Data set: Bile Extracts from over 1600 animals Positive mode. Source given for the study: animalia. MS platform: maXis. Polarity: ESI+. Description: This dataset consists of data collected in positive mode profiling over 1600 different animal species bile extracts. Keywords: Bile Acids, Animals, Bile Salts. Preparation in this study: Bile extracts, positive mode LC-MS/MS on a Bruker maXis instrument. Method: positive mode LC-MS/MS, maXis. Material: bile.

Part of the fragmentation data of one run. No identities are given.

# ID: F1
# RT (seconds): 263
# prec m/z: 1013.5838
m/z	相対強度 %
309.2560	4.9
337.2512	13.4
338.2546	4.3
355.2611	10.3
462.2657	80.6
463.2702	23.5
464.2780	18.4
465.2785	4.9
480.2756	83.9
481.2805	22.3
482.2805	8.0
498.2858	100.0
499.2913	27.6
500.2899	9.1
502.2603	6.1
516.2958	8.1
520.2697	36.9
521.2751	8.2

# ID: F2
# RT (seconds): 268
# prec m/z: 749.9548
m/z	相対強度 %
339.2645	3.9
464.2809	100.0
465.2848	31.3
466.2827	9.9
482.2928	11.5
483.2951	3.4

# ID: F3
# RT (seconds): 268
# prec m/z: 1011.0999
m/z	相対強度 %
462.2659	7.6
464.2812	100.0
465.2838	31.1
466.2829	9.2
480.2761	6.2
482.2906	44.3
483.2933	16.2
484.2935	4.5
498.2880	6.5
500.3036	17.6
501.3094	4.3
504.2782	7.1
516.2991	4.4
522.2847	89.7
523.2880	26.6
524.2875	8.4
999.5999	9.3
1000.6058	5.5

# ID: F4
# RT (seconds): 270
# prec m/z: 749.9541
m/z	相対強度 %
339.2667	3.7
464.2811	100.0
465.2840	28.2
466.2823	8.9
482.2903	12.0
483.2955	4.2

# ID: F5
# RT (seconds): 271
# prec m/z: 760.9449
m/z	相対強度 %
148.0058	4.2
339.2710	3.9
462.2658	3.4
464.2812	100.0
465.2840	29.0
466.2835	8.5
482.2921	15.0
483.2940	5.7
486.2638	21.8
487.2666	7.1
488.2660	3.9
504.2728	25.9
505.2798	7.3
522.2853	59.5
523.2888	19.4
524.2879	5.7

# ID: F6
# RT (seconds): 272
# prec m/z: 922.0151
m/z	相対強度 %
208.0647	0.9
215.1814	0.7
267.1207	0.8
339.2621	0.9
354.1602	0.7
462.2716	0.8
464.2802	11.5
465.2770	3.2
466.2937	1.2
482.2904	1.0
483.3054	0.8
500.2941	1.1
502.2198	0.8
565.9572	0.8
677.9735	1.3
789.9952	2.3
791.0027	1.5
922.0118	100.0

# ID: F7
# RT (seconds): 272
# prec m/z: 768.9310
m/z	相対強度 %
201.1648	4.6
339.2652	4.5
464.2817	100.0
465.2861	27.3
466.2814	9.2
482.2915	6.9
486.2681	3.9
502.2321	6.3
504.2694	5.0
522.2822	17.5

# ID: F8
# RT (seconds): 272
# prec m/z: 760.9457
m/z	相対強度 %
148.0065	4.6
464.1516	3.0
464.2813	100.0
465.2838	29.5
466.2865	10.8
482.2894	12.0
483.2859	4.6
486.2634	24.7
487.2665	9.5
500.3066	4.6
504.2757	30.9
505.2773	8.2
522.2850	57.0
523.2877	19.4
524.2843	6.4

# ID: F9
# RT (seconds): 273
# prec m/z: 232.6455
m/z	相対強度 %
105.0740	12.7
107.0882	13.6
108.0145	13.1
119.0890	10.5
126.0249	100.0
131.0867	7.6
133.1057	11.1
135.1192	7.1
145.1012	7.6
147.1180	16.5
149.1278	6.6
159.1189	13.6
161.1311	12.9
171.1167	7.6
173.1319	11.4
183.1188	6.9
187.1466	7.8
201.1585	7.0

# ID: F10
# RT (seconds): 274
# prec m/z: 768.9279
m/z	相対強度 %
215.1815	3.9
339.2645	4.2
464.2812	100.0
465.2846	26.8
466.2842	10.0
482.2933	5.6
486.2567	5.0
502.2267	5.9
504.2734	5.5
522.2831	13.8
523.2863	3.8

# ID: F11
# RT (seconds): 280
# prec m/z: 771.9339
m/z	相対強度 %
339.2667	7.5
464.2812	100.0
465.2848	33.0
466.2840	11.1
482.2959	13.1
483.2939	3.7
486.2609	7.8
500.3051	5.1
502.2315	5.1
504.2694	17.0
505.2737	4.8
522.2845	36.6
523.2870	14.0
524.2928	3.3
538.2531	3.4
544.2661	8.7
545.2711	3.4

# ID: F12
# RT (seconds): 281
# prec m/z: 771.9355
m/z	相対強度 %
339.2603	6.0
464.1517	4.0
464.2836	100.0
465.2833	33.7
466.2838	12.6
482.2921	14.6
483.2825	5.5
486.2662	5.9
500.3069	7.4
501.3035	5.0
502.2013	4.9
502.2284	4.9
504.2684	11.1
505.2817	5.2
522.2847	43.7
523.2849	11.2
544.2615	10.5
545.2730	4.0

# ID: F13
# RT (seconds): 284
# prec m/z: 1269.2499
m/z	相対強度 %
464.2805	64.0
465.2862	17.7
482.2880	39.0
483.2924	11.0
500.3044	100.0
501.3052	41.9
522.2866	52.0
523.2863	16.5
999.6044	37.5
1000.6025	17.9
1001.6182	12.6
1021.5880	24.7
1022.5953	19.8
1023.5455	10.4
1037.5588	39.3
1038.5688	16.4
1039.5380	11.4
1043.5822	10.4

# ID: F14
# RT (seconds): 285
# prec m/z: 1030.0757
m/z	相対強度 %
464.1684	5.3
464.2827	100.0
465.2877	25.8
466.2817	12.0
482.2927	47.0
483.2967	12.4
484.2964	5.8
500.2173	5.4
500.3021	51.5
501.3074	21.3
502.3061	7.5
504.2795	8.0
522.2879	41.6
523.2934	10.8
524.2863	5.0
544.2551	10.0
999.5875	7.2
1019.5368	4.9

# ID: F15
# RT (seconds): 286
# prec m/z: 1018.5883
m/z	相対強度 %
462.2661	6.0
464.2828	52.4
465.2813	14.5
466.2799	4.8
480.2744	5.5
482.2938	21.8
483.2961	6.8
498.2873	6.9
500.3037	36.9
501.3026	11.3
502.2985	4.1
504.2741	10.5
516.3012	4.5
522.2856	100.0
523.2911	22.9
524.2833	6.6
544.2640	5.7
999.5977	5.3

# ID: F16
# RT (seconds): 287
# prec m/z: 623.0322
m/z	相対強度 %
287.9462	5.0
289.9442	7.1
329.9582	5.0
331.9527	10.4
333.9531	4.9
351.9609	8.0
353.9546	5.3
393.9698	23.0
413.9767	13.4
415.9726	13.1
455.9841	20.2
457.9850	7.2
475.9920	22.3
477.9893	38.1
540.0061	100.0
541.0103	10.9
558.0177	32.3
623.0326	96.6

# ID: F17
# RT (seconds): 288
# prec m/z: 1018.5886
m/z	相対強度 %
462.2676	12.4
464.2044	4.7
464.2838	40.9
465.2829	10.6
466.2868	4.1
480.2740	7.4
482.2941	21.5
483.2949	5.8
498.2889	8.8
500.3047	36.8
501.3051	10.6
504.2771	8.7
516.3006	5.2
522.2842	100.0
523.2861	19.3
524.2855	4.4
544.2664	6.4
999.5992	4.1

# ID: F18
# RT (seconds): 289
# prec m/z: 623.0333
m/z	相対強度 %
203.1433	7.6
219.1374	7.8
269.9363	5.3
289.9429	7.9
290.9274	5.6
331.9531	12.0
351.9573	9.9
393.9691	24.6
413.9764	15.3
415.9727	14.0
455.9886	20.5
457.9817	6.0
475.9940	25.3
477.9877	38.6
540.0060	100.0
541.0113	11.7
558.0176	36.4
623.0312	87.3

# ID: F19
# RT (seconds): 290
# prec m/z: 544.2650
m/z	相対強度 %
122.0349	1.8
186.0879	1.6
241.9673	2.0
242.0192	1.7
244.0283	2.6
339.2637	3.3
464.2854	1.8
490.2361	1.6
508.2261	1.7
524.2382	1.7
526.2451	4.8
527.1926	1.8
527.2330	2.0
528.2489	1.8
538.2554	3.7
541.2586	2.2
542.2504	4.0
544.2678	100.0

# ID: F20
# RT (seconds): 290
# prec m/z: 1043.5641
m/z	相対強度 %
397.2733	3.7
464.2844	19.0
465.2850	8.0
466.2810	6.3
486.2556	5.6
500.2984	4.2
504.2642	9.3
505.2864	5.8
522.2880	23.5
523.2935	18.1
524.2843	5.7
538.2803	3.6
544.2660	100.0
545.2664	28.5
546.2759	13.4
967.5310	3.8
968.5236	3.2
1043.5693	5.6

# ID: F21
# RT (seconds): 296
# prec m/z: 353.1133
m/z	相対強度 %
133.0674	14.2
149.0267	38.8
176.9977	10.1
177.0548	8.1
186.0080	23.2
195.0135	100.0
204.0199	61.6
218.0271	8.8
222.9842	8.2
223.0465	22.5
241.0070	11.7
243.0541	27.6
251.0229	10.0
259.0061	8.1
269.0339	38.1
287.0182	10.8
287.0480	11.1
297.0593	15.0

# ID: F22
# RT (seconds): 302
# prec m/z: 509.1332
m/z	相対強度 %
149.1325	3.1
184.0662	6.4
239.1070	3.7
245.0018	4.7
245.0779	100.0
246.0756	10.8
287.0047	5.6
287.0430	19.5
288.0498	4.3
507.2504	3.4

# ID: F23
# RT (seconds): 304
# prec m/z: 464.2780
m/z	相対強度 %
104.1141	4.6
125.0048	5.4
126.0097	4.4
126.0291	8.0
149.0260	24.2
149.1359	4.3
150.0263	5.2
161.1357	4.4
173.1313	4.9
175.1470	5.4
177.0538	19.2
184.0737	40.8
185.0719	4.3
201.1668	16.2
208.0661	8.3
215.1771	12.3
223.0990	5.6
245.0776	100.0

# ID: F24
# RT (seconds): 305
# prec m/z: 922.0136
m/z	相対強度 %
215.1403	3.3
280.8317	2.9
342.2245	4.0
422.2303	3.3
466.2055	3.3
470.0995	3.3
470.1573	10.9
471.1649	11.4
472.1650	5.1
472.3104	4.0
475.2424	3.6
544.1686	3.5
544.1968	3.7
544.2610	4.7
545.2540	3.4
565.9432	4.1
789.9757	3.5
922.0132	100.0

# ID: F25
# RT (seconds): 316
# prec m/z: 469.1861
m/z	相対強度 %
107.0559	3.1
135.0426	5.1
155.0871	3.4
173.1362	5.9
184.0706	12.9
197.0601	4.3
224.0773	7.3
239.1074	100.0
240.1119	15.2
245.0704	9.5
257.1154	14.9
258.1090	3.5

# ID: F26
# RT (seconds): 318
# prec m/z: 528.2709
m/z	相対強度 %
142.9454	1.2
143.0865	1.3
145.0771	1.7
149.9946	1.2
166.0939	1.3
184.0775	2.5
184.1006	1.2
217.0989	2.1
239.1081	11.2
240.0917	1.4
254.0988	1.3
257.1186	2.6
271.1007	1.2
300.1144	1.4
317.1455	1.8
525.3107	1.4
526.2540	2.0
528.2722	100.0

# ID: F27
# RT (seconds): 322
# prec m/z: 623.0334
m/z	相対強度 %
289.9446	8.6
291.9380	5.2
331.9521	10.9
351.9582	9.3
353.9524	4.9
393.9705	20.7
395.9684	6.0
413.9775	17.5
415.9752	14.0
455.9850	21.9
457.9860	7.3
475.9923	23.9
477.9872	41.6
540.0060	85.3
541.0026	14.1
558.0151	29.3
559.0148	4.9
623.0314	100.0

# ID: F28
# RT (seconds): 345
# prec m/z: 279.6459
m/z	相対強度 %
104.1081	16.7
112.9924	5.9
125.0029	9.7
131.0004	7.2
149.0148	16.5
167.0219	7.2
184.0740	100.0
185.0724	5.4
190.9635	12.7
198.9697	7.4
216.9782	27.6
224.0992	6.0
228.9774	20.6
240.0989	15.6
244.0188	5.2
246.9919	7.4
254.9953	5.9
258.0405	5.8

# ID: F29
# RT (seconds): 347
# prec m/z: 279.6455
m/z	相対強度 %
95.0894	18.5
104.1094	28.6
112.9977	13.3
124.9989	8.1
149.0102	17.6
181.0284	13.5
184.0732	100.0
185.0626	15.4
186.0657	9.5
190.9629	12.4
203.0701	62.8
204.0745	35.3
216.9773	28.8
221.0753	13.6
228.9748	20.1
240.0991	26.9
244.0262	10.2
246.9845	9.6

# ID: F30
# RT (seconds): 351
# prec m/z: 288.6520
m/z	相対強度 %
95.0806	9.7
136.9344	17.8
154.9359	11.1
172.9541	34.6
178.0887	13.6
180.9551	9.4
181.0279	17.1
184.0368	13.8
184.0744	91.5
190.9614	86.9
192.9568	16.4
210.9706	11.7
228.9780	100.0
230.9936	11.6
234.1411	13.3
240.1030	28.8
246.9864	41.4
256.0035	25.1

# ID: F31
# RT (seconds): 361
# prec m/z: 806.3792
m/z	相対強度 %
104.1112	4.5
155.0130	3.9
216.0638	4.2
265.2505	3.7
308.2940	10.8
339.2877	100.0
340.2904	25.2
419.2525	3.6
462.2965	8.5
480.3080	14.5
481.3084	4.0
485.2594	10.1
486.2680	3.1
544.3365	10.9
545.3376	3.2

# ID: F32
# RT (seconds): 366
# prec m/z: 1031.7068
m/z	相対強度 %
104.1103	31.5
184.0760	56.9
185.0752	3.4
485.2608	5.6
492.3534	3.8
496.3375	3.8
504.3489	6.8
510.3556	60.5
511.3488	14.8
518.3268	3.6
522.3547	100.0
523.3598	25.2
524.3655	6.5
532.3306	7.3
544.3416	14.0
545.3392	7.0
1031.7142	6.7

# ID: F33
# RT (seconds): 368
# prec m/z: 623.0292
m/z	相対強度 %
289.9301	9.2
299.1247	32.1
327.0786	19.5
331.9547	20.7
333.9507	7.8
349.0576	8.7
351.9561	11.3
393.9706	21.6
413.9760	14.4
415.9724	20.1
455.9861	17.8
457.9784	8.1
475.9921	25.8
477.9862	43.2
540.0069	99.4
541.0109	13.2
558.0168	43.6
623.0322	100.0

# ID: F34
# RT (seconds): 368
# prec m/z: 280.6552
m/z	相対強度 %
104.1107	30.7
125.0011	11.3
130.9991	6.9
149.0139	15.7
163.0180	8.6
167.0303	17.6
181.0252	7.3
184.0738	100.0
185.0764	10.4
190.9651	14.4
210.9741	9.9
216.9799	21.7
228.9810	23.0
230.9995	6.7
240.1005	10.8
244.0181	8.8
246.9947	9.3
258.0425	7.5

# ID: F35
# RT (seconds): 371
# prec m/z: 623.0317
m/z	相対強度 %
125.9932	6.0
245.0775	7.3
289.9467	10.2
299.1256	14.9
331.9492	10.0
351.9580	8.0
393.9716	22.9
395.9685	8.5
413.9733	15.1
415.9700	12.6
455.9870	24.2
475.9916	31.1
477.9908	42.5
478.9850	6.9
540.0044	100.0
541.0054	10.9
558.0175	36.8
623.0330	95.6

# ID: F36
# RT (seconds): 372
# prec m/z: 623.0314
m/z	相対強度 %
289.9419	7.2
290.9203	6.7
329.9646	5.7
331.9549	9.6
351.9580	9.0
373.9576	5.4
393.9662	20.1
413.9762	14.8
415.9645	13.4
455.9829	20.9
457.9836	9.3
475.9927	20.1
477.9880	41.7
478.9795	5.8
540.0063	100.0
541.0122	10.1
558.0157	35.1
623.0330	85.7

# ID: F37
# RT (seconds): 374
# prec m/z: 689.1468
m/z	相対強度 %
184.0758	6.2
328.0835	3.6
341.0963	3.8
342.0977	3.8
349.0587	65.5
350.0606	14.2
363.0742	100.0
364.0769	22.6
365.0871	3.6
365.1356	13.1
367.0769	4.3
381.0856	3.7

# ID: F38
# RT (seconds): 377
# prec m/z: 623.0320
m/z	相対強度 %
290.9211	5.1
291.9366	5.7
331.9557	9.7
333.9477	6.3
351.9631	8.0
373.9649	5.3
393.9677	19.5
395.9669	6.2
413.9724	14.0
415.9752	12.4
455.9912	21.0
457.9732	8.0
475.9944	19.5
477.9863	36.0
540.0053	100.0
541.0060	8.4
558.0159	28.6
623.0305	91.4

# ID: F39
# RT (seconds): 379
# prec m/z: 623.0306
m/z	相対強度 %
184.0730	10.7
292.9301	7.1
301.1394	7.8
327.0774	7.4
331.9529	10.8
351.9592	13.7
353.9552	9.0
373.9621	7.1
393.9671	24.1
413.9778	13.0
415.9691	12.6
455.9827	30.8
475.9895	23.1
477.9904	41.8
540.0046	100.0
541.0108	12.6
558.0166	34.1
623.0319	94.7

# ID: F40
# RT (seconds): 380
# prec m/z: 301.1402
m/z	相対強度 %
104.1088	6.6
125.0080	7.9
136.9237	5.7
149.0126	8.9
149.0611	5.9
172.9519	6.6
181.0237	6.7
184.0730	18.5
185.0559	6.0
190.9656	15.6
204.1632	10.3
216.9777	7.6
228.9768	20.6
240.1014	11.9
245.0858	8.8
253.0736	7.4
271.0868	19.3
301.1395	100.0

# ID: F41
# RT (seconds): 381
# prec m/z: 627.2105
m/z	相対強度 %
301.1392	100.0
302.1429	17.5
349.0583	14.2
350.0625	3.0
350.3081	3.5

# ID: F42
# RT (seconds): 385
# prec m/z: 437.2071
m/z	相対強度 %
149.0260	16.0
241.0015	23.6
253.0785	9.4
259.0164	10.2
261.0301	7.8
271.0842	18.0
279.0520	9.8
283.0799	8.5
297.0635	100.0
298.0664	16.6
315.0741	37.5
353.1241	20.2
354.1356	8.3
371.0056	16.0
371.1344	8.3
409.1868	31.3
427.0328	7.9
427.0690	24.2

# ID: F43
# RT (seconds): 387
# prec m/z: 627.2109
m/z	相対強度 %
301.1401	100.0
302.1418	15.2
349.0601	17.0
350.0594	3.4

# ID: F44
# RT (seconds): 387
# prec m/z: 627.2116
m/z	相対強度 %
301.1387	100.0
302.1433	20.6
303.1446	3.1
349.0599	16.6

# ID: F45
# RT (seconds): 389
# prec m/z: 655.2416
m/z	相対強度 %
184.0720	6.6
301.1411	100.0
302.1465	18.5
303.1470	5.1
327.0740	3.1
328.0759	3.5
377.0881	23.6
378.0647	4.0
378.1003	4.7

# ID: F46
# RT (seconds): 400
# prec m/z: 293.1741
m/z	相対強度 %
135.0465	6.7
149.0252	15.7
163.0403	100.0
164.0233	5.1
164.0470	15.2

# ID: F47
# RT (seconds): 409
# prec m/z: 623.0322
m/z	相対強度 %
269.9347	6.4
287.9516	7.8
289.9406	7.2
291.9357	6.6
301.1384	33.8
327.0749	39.3
331.9456	7.9
351.9536	7.7
393.9705	25.3
413.9754	16.0
415.9708	20.0
455.9865	21.8
475.9919	25.6
477.9868	33.9
540.0056	92.7
541.0104	14.8
558.0166	27.9
623.0331	100.0

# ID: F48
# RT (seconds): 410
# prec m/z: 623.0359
m/z	相対強度 %
165.0937	10.1
289.9459	9.6
301.1415	23.3
327.0758	25.5
328.0772	8.9
331.9532	14.9
393.9704	24.9
413.9738	16.7
415.9676	12.4
455.9854	21.8
475.9903	23.1
477.9888	39.4
540.0066	100.0
541.0129	15.9
558.0153	30.9
619.4424	12.0
620.4424	27.9
623.0326	82.1

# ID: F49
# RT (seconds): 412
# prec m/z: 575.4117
m/z	相対強度 %
149.0248	15.4
184.0728	3.4
205.0847	4.3
279.1575	2.4
301.1398	52.2
393.2109	2.5
575.4120	100.0

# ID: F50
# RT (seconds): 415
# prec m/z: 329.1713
m/z	相対強度 %
152.0623	48.2
153.0726	41.9
154.0728	14.6
168.0630	9.7
169.0658	10.5
171.0764	4.2
175.0127	5.6
215.0284	22.9
216.0345	6.6
228.0921	23.3
229.1008	19.4
230.1036	8.2
233.0369	86.3
234.0375	7.8
251.0465	62.1
252.0434	9.8
309.0716	4.1
327.0736	100.0

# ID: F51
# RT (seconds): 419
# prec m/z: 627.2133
m/z	相対強度 %
301.1396	100.0
302.1408	16.3
323.1981	3.7
347.1933	7.1
348.1935	3.1
349.0597	20.9
350.0576	3.8

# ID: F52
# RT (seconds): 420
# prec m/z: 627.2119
m/z	相対強度 %
301.1394	100.0
302.1444	13.5
349.0596	15.7
350.0619	3.4

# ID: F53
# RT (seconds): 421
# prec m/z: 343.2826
m/z	相対強度 %
107.0880	3.4
132.1032	3.4
182.0795	3.4
184.0761	17.5
229.0948	6.9
233.0160	4.4
233.2295	7.8
234.2408	3.7
264.2725	8.0
265.2764	4.5
301.1068	7.6
301.1425	25.2
302.1436	8.1
326.9923	7.1
327.0787	100.0
328.0815	15.8
329.0825	7.6
341.1825	3.5

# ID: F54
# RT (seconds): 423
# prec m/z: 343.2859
m/z	相対強度 %
109.1063	4.6
135.1194	4.3
153.0653	4.4
184.0725	29.9
228.0847	4.0
233.0325	15.1
236.2330	8.3
251.0526	4.7
264.2699	8.5
265.2705	5.9
283.2361	5.4
301.1367	33.0
302.1452	14.7
323.2001	4.0
327.0794	100.0
328.0229	4.1
328.0805	19.1
341.2115	4.6

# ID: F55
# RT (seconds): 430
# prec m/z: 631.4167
m/z	相対強度 %
299.1897	6.2
301.1388	100.0
302.1434	16.7
303.1522	3.8
353.2687	3.4
355.2240	3.7

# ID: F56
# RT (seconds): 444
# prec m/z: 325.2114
m/z	相対強度 %
95.0581	6.6
109.1068	9.0
121.1017	6.5
152.0616	44.3
153.0706	40.1
168.0640	8.7
169.0663	15.4
179.0596	6.7
202.0856	6.8
214.9980	8.9
215.0292	32.1
227.0908	12.0
228.0932	14.7
229.1041	11.3
233.0372	100.0
234.0445	6.2
251.0476	88.0
252.0450	9.3

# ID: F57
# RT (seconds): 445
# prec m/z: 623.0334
m/z	相対強度 %
287.9520	7.3
289.9381	6.3
301.1420	15.1
325.2137	8.0
331.9561	11.4
351.9608	11.1
393.9663	27.6
413.9746	16.5
415.9767	21.3
416.9539	6.2
455.9830	21.7
457.9966	6.8
475.9898	22.0
477.9911	41.2
540.0081	100.0
541.0172	8.4
558.0180	33.6
623.0346	91.8

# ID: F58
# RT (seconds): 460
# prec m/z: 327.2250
m/z	相対強度 %
97.1048	17.7
98.0816	12.8
136.1111	12.3
139.1079	15.6
152.0635	57.0
153.0732	36.6
153.1308	15.4
168.0532	12.6
169.0633	15.2
203.0829	13.3
215.0276	47.9
228.0901	33.7
229.1059	55.1
233.0323	100.0
234.0325	23.4
251.0488	91.5
266.2467	20.2
327.2249	28.5

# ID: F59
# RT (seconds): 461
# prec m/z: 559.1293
m/z	相対強度 %
184.0839	1.3
223.0614	2.9
224.0646	1.4
225.0486	5.9
227.0412	2.4
285.0127	1.6
286.0164	1.2
287.0043	2.8
299.0686	1.8
300.0640	1.8
301.0415	1.9
305.0005	1.2
356.0744	1.6
357.0671	2.6
358.0652	1.6
359.0851	1.2
373.0981	1.0
559.1296	100.0

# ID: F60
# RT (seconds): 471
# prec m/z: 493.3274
m/z	相対強度 %
104.1104	10.3
112.0931	5.2
163.1177	5.0
184.0750	77.0
201.1040	5.2
214.1444	5.2
214.1794	5.2
273.1455	6.1
380.3369	5.1
449.3440	5.0
493.3289	100.0
